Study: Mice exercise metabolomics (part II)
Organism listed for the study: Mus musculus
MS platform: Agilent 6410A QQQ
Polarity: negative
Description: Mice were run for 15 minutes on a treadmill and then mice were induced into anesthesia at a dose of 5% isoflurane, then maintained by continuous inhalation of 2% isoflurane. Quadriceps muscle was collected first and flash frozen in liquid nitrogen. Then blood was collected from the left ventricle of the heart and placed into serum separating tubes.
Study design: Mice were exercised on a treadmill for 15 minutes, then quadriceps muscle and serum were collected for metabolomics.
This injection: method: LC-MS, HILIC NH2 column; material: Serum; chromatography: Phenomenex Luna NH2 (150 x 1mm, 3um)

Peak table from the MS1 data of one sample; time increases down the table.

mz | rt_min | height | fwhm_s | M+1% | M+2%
200.891 | 10.77 | 1.2e3 | 24 | - | -
208.937 | 10.78 | 2.6e3 | 25 | - | -
208.073 | 10.78 | 1.4e3 | 41 | - | -
188.941 | 10.78 | 1.2e3 | 24 | - | -
469.102 | 10.78 | 1.2e3 | 22 | - | -
210.933 | 10.78 | 1.1e3 | 30 | - | -
180.929 | 10.78 | 9.6e2 | 20 | - | -
238.885 | 10.78 | 8.8e2 | 30 | - | -
270.800 | 10.78 | 8.7e2 | 22 | - | -
232.928 | 10.80 | 2.1e3 | 11 | - | -
256.239 | 10.80 | 1.1e3 | 36 | - | -
168.082 | 10.80 | 1.0e3 | 6 | - | -
258.849 | 10.82 | 1.5e3 | 29 | - | -
345.094 | 10.82 | 1.1e3 | 8 | - | -
198.895 | 10.83 | 1.6e3 | 10 | - | -
256.852 | 10.83 | 1.6e3 | 28 | - | -
142.021 | 10.85 | 1.3e3 | 58 | - | -
176.984 | 10.87 | 2.9e3 | 43 | - | -
116.970 | 10.87 | 2.4e3 | 70 | - | -
458.931 | 10.92 | 2.1e3 | 30 | - | -
545.163 | 10.92 | 1.3e3 | 12 | 25 | -
400.973 | 10.93 | 4.0e3 | 27 | 15 | -
422.957 | 10.93 | 1.1e3 | 30 | - | -
420.958 | 10.93 | 1.1e3 | 29 | - | -
707.018 | 10.95 | 2.0e3 | 20 | 28 | -
611.086 | 10.95 | 1.0e3 | 16 | - | -
367.013 | 10.95 | 1.0e3 | 7 | - | -
327.022 | 10.97 | 1.9e3 | 32 | - | -
345.011 | 10.97 | 1.8e3 | 24 | - | -
163.100 | 10.97 | 1.7e3 | 20 | - | -
131.083 | 10.97 | 1.3e3 | 28 | - | -
705.023 | 10.97 | 1.2e3 | 21 | - | -
248.083 | 10.98 | 3.2e3 | 16 | - | -
487.205 | 10.98 | 3.2e3 | 17 | 30 | -
647.064 | 10.98 | 3.0e3 | 20 | 28 | -
269.064 | 10.98 | 3.0e3 | 20 | - | -
362.998 | 10.98 | 2.9e3 | 24 | - | -
838.196 | 10.98 | 1.6e3 | 13 | - | -
735.291 | 10.98 | 1.3e3 | 11 | 44 | -
955.110 | 10.98 | 1.1e3 | 16 | - | -
